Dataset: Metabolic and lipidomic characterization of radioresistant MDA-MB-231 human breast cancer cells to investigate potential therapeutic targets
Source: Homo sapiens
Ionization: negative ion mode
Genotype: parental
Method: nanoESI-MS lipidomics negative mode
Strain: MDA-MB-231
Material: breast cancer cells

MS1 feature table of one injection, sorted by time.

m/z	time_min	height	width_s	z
838.5	0.59	3.5e3	1	-
816.4	0.59	3.4e3	10	-
883.6	0.59	3.3e3	4	-
844.5	0.59	2.8e3	7	-
1057.5	0.59	2.5e3	1	1
841.4	0.59	2.4e3	2	-
1036.5	0.59	2.2e3	4	-
1030.7	0.59	2.1e3	4	-
744.6	0.59	2.1e3	3	-
583.8	0.59	4.9e3	4	-
861.4	0.59	3.3e3	3	1
776.6	0.59	3.0e3	7	-
636.0	0.59	2.5e3	8	-
634.9	0.59	2.5e3	5	-
716.5	0.59	2.4e3	8	-
1087.7	0.59	2.4e3	2	-
842.4	0.59	2.3e3	6	-
642.4	0.59	2.1e3	3	-
509.2	0.59	5.0e3	13	-
612.1	0.59	4.6e3	7	-
809.7	0.59	3.8e3	6	-
551.1	0.59	3.5e3	2	-
1062.7	0.59	3.3e3	6	1
831.6	0.59	2.8e3	11	-
889.0	0.59	2.3e3	2	-
732.1	0.59	2.2e3	3	-
639.3	0.59	2.2e3	6	-
840.5	0.59	2.1e3	2	-
884.7	0.59	2.3e3	5	-
636.3	0.59	2.2e3	9	-
1059.7	0.59	2.1e3	4	-
568.4	0.60	5.4e3	3	-
550.0	0.60	4.6e3	7	-
569.2	0.60	3.3e3	10	1
805.2	0.60	2.7e3	1	-
874.5	0.60	2.6e3	3	-
507.0	0.60	2.3e3	4	-
620.0	0.60	2.3e3	5	-
637.9	0.60	2.2e3	6	-
641.2	0.60	2.1e3	2	-
718.8	0.60	4.6e3	1	-
612.4	0.60	4.3e3	7	-
539.3	0.60	4.2e3	2	1
888.5	0.60	3.6e3	2	-
1014.7	0.60	3.0e3	8	-
622.2	0.60	2.6e3	14	-
792.4	0.60	2.5e3	1	-
553.1	0.60	2.4e3	6	-
658.0	0.60	2.4e3	2	-
508.7	0.60	4.1e3	3	-
587.8	0.60	4.1e3	2	-
834.4	0.60	3.6e3	8	-
634.0	0.60	3.1e3	8	-
511.5	0.60	2.7e3	2	-
621.1	0.60	2.2e3	9	-
813.5	0.60	2.2e3	1	-
567.1	0.60	4.8e3	6	-
831.3	0.60	3.2e3	9	-
540.0	0.60	3.1e3	6	1
620.2	0.60	2.5e3	6	-
859.6	0.60	2.3e3	5	-
1029.9	0.60	2.1e3	5	-
654.7	0.60	2.1e3	2	-
593.3	0.60	3.9e3	6	-
588.8	0.60	2.9e3	2	-
632.4	0.60	2.8e3	16	-
816.4	0.60	2.5e3	9	-
817.7	0.60	2.5e3	1	-
1041.9	0.60	2.3e3	4	-
773.2	0.60	2.0e3	1	-
538.2	0.61	4.8e3	9	-
595.7	0.61	4.5e3	1	-
834.5	0.61	3.9e3	8	-
722.5	0.61	2.7e3	7	-
792.4	0.61	2.5e3	4	-
602.3	0.61	2.3e3	2	-
654.0	0.61	2.1e3	4	-
589.2	0.61	3.8e3	8	-
540.1	0.61	3.2e3	7	1
750.6	0.61	3.1e3	7	-
831.7	0.61	3.0e3	13	1
556.3	0.61	2.5e3	5	-
648.8	0.61	2.2e3	2	-
625.0	0.61	2.2e3	5	-
793.5	0.61	2.2e3	7	-
560.3	0.61	4.5e3	4	-
632.4	0.61	3.1e3	4	-
577.6	0.61	3.1e3	1	-
1039.4	0.61	3.1e3	4	-
817.5	0.61	2.8e3	12	-
777.5	0.61	2.6e3	1	-
1015.8	0.61	2.3e3	1	-
601.3	0.61	2.2e3	2	-
784.9	0.61	4.6e3	3	-
589.1	0.61	3.7e3	10	-
591.1	0.61	3.2e3	11	-
548.0	0.61	2.7e3	6	-
533.1	0.61	2.6e3	4	-
862.6	0.61	2.4e3	5	-
567.9	0.61	4.5e3	2	-
588.1	0.61	4.3e3	7	-
864.5	0.61	3.9e3	2	1
615.5	0.61	3.7e3	3	-
784.0	0.61	3.6e3	6	-
581.1	0.61	3.4e3	12	-
774.5	0.61	2.8e3	8	-
575.8	0.61	2.7e3	1	-
638.2	0.61	2.5e3	3	-
1088.4	0.61	2.5e3	3	-
816.7	0.61	2.4e3	1	-
1012.6	0.61	2.4e3	6	1
537.7	0.62	4.4e3	1	-
784.0	0.62	3.7e3	6	-
567.6	0.62	3.6e3	4	-
835.0	0.62	3.0e3	3	-
550.5	0.62	2.9e3	1	-
623.2	0.62	2.5e3	4	-
749.6	0.62	3.1e3	8	-
838.5	0.62	2.6e3	7	-
640.3	0.62	2.5e3	4	-
508.0	0.62	2.4e3	6	-
778.6	0.62	2.3e3	3	-
618.1	0.62	4.0e3	8	1
613.9	0.62	3.8e3	11	-
598.2	0.62	3.4e3	8	-
632.8	0.62	2.8e3	6	-
631.0	0.62	2.8e3	6	-
595.8	0.62	2.8e3	1	-
718.3	0.62	2.3e3	1	-
576.6	0.62	2.0e3	1	-
733.6	0.62	2.0e3	2	-
888.0	0.62	4.6e3	1	-
1040.5	0.62	4.3e3	2	-
775.6	0.62	2.8e3	8	-
512.2	0.62	2.5e3	7	-
1065.9	0.62	2.4e3	5	-
837.8	0.62	2.3e3	2	-
1061.7	0.62	2.2e3	5	-
808.3	0.63	4.8e3	6	-
748.7	0.63	4.2e3	1	-
581.9	0.63	3.7e3	3	-
1068.3	0.63	3.2e3	8	-
639.8	0.63	3.1e3	7	-
812.5	0.63	2.8e3	5	-
804.3	0.63	2.6e3	2	-
1039.6	0.63	2.5e3	10	-
812.0	0.63	2.5e3	2	-
819.5	0.63	2.5e3	2	-
864.8	0.63	2.3e3	1	-
775.4	0.63	2.3e3	4	-
616.3	0.63	4.7e3	1	-
592.7	0.63	3.0e3	3	-
719.6	0.63	3.0e3	4	-
656.1	0.63	2.9e3	1	-
606.1	0.63	2.7e3	4	-
750.7	0.63	2.3e3	3	-
549.5	0.63	2.0e3	2	-
759.5	0.63	5.4e3	3	-
761.0	0.63	5.1e3	3	-
551.2	0.63	4.4e3	6	-
588.5	0.63	3.5e3	4	-
605.1	0.63	2.9e3	4	-
1062.4	0.63	2.6e3	3	-
643.0	0.63	2.4e3	5	-
872.5	0.63	2.0e3	4	-
593.6	0.63	5.5e3	2	-
511.1	0.63	4.6e3	8	-
597.2	0.63	3.7e3	13	-
576.3	0.63	3.7e3	5	-
805.6	0.63	3.7e3	4	1
792.5	0.63	3.0e3	5	-
764.5	0.63	2.4e3	4	-
1042.7	0.63	2.3e3	4	-
600.1	0.63	3.7e3	7	-
578.6	0.63	3.6e3	3	-
579.2	0.63	3.3e3	4	-
1064.1	0.63	2.5e3	2	-
773.5	0.63	2.4e3	4	-
1060.9	0.63	2.2e3	4	-
589.0	0.64	3.2e3	1	-
630.4	0.64	2.3e3	4	-
607.0	0.64	4.2e3	7	-
510.7	0.64	4.0e3	4	-
1038.8	0.64	3.5e3	2	-
1064.8	0.64	3.1e3	10	-
749.7	0.64	2.4e3	3	-
723.5	0.64	2.0e3	7	-
578.2	0.64	5.5e3	2	-
863.6	0.64	5.4e3	4	-
790.5	0.64	5.1e3	6	-
818.5	0.64	4.7e3	5	-
538.5	0.64	3.7e3	2	-
812.5	0.64	3.0e3	6	1
758.9	0.64	3.0e3	2	-
638.1	0.64	2.7e3	7	-
1065.4	0.64	2.6e3	5	-
1038.6	0.64	2.6e3	9	-
1012.6	0.64	2.5e3	8	-
884.6	0.64	2.5e3	6	-
1087.5	0.64	2.2e3	6	-
